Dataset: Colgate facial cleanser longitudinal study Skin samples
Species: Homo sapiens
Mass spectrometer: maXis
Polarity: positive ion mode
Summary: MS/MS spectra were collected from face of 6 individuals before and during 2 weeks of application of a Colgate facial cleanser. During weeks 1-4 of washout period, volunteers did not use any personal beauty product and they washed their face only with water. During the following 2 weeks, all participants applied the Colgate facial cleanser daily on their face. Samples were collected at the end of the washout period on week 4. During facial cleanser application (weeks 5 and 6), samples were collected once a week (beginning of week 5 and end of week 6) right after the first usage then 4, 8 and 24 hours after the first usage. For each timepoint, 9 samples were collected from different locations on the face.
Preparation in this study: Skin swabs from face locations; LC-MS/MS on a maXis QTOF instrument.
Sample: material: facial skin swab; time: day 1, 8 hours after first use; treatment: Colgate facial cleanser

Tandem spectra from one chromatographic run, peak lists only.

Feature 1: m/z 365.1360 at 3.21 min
143.111	127
163.077	102
167.071	132
180.046	92
185.152	134
193.118	94
237.163	90
248.138	127
305.179	101
309.165	248
322.198	89
323.140	102
327.110	116
345.115	104
347.164	109
349.199	146
363.185	290
365.136	999

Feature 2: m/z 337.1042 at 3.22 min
127.109	44
174.101	36
184.086	37
206.065	34
225.071	42
233.113	36
233.157	58
258.040	44
274.197	34
275.140	47
275.177	39
279.157	38
319.066	32
321.210	38
335.131	31
335.183	191
335.346	41
337.104	999

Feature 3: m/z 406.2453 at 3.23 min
89.059	492
103.036	93
133.085	759
146.095	144
175.091	129
177.113	999
178.115	145
191.140	83
199.123	164
217.090	89
221.136	115
237.073	85
243.153	75
254.077	78
263.151	87
265.172	78
298.114	144
309.197	78

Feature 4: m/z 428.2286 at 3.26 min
89.060	390
117.085	70
133.086	649
155.096	66
169.124	68
177.111	722
178.116	69
239.145	123
263.157	79
265.164	94
325.103	78
327.200	66
398.113	86
413.233	66
417.230	162
425.235	76
426.215	113
428.231	999

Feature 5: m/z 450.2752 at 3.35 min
89.060	446
111.070	41
113.095	43
131.069	59
133.086	999
134.088	148
175.098	134
177.110	743
178.111	82
179.053	42
179.130	80
199.127	94
221.141	120
222.144	42
239.143	42
283.176	118
371.231	60
415.250	46

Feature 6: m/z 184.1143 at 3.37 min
77.006	269
81.071	220
82.074	329
97.973	242
113.060	238
121.103	189
124.090	250
141.962	257
156.142	367
159.967	428
161.104	235
170.053	170
179.110	617
184.114	999

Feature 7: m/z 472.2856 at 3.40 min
87.042	72
89.058	348
103.040	136
116.080	83
117.088	130
133.085	999
134.087	85
139.074	72
155.098	91
168.107	72
177.111	738
178.110	113
199.126	76
207.220	79
221.137	398
233.077	82
239.146	100
309.190	106

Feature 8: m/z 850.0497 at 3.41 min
127.073	104
156.086	122
177.082	105
189.134	123
229.120	128
248.921	110
339.932	105
348.955	106
355.234	190
363.182	97
431.944	120
543.958	158
563.966	150
583.981	101
676.008	115
807.995	999
809.015	238
850.052	501

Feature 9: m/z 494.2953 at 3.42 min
89.058	417
119.071	77
133.086	999
175.097	81
177.112	719
178.116	146
195.119	116
221.139	265
243.148	115
283.178	146
309.190	103
327.197	139
337.101	105
353.214	89
371.226	121
397.245	79
475.216	78
492.236	94

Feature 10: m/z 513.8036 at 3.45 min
89.058	311
102.064	108
103.075	92
104.041	96
131.070	221
133.086	875
134.088	173
137.059	92
177.110	999
211.167	133
221.140	201
239.147	111
283.177	154
292.185	92
327.199	121
395.230	162
505.290	173
511.172	146

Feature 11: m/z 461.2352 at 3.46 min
108.051	73
123.041	124
155.090	95
177.111	182
183.041	82
227.098	71
227.980	86
243.072	70
273.163	117
297.103	108
367.123	99
398.186	71
399.182	112
407.237	80
409.276	99
416.176	71
459.274	87
461.230	999

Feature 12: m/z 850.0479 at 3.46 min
123.077	70
181.100	58
223.135	61
245.158	107
247.143	56
267.104	59
335.187	58
349.204	75
370.975	60
403.128	58
583.989	77
675.976	135
677.988	58
681.464	67
808.002	999
808.997	182
827.102	58
850.039	412
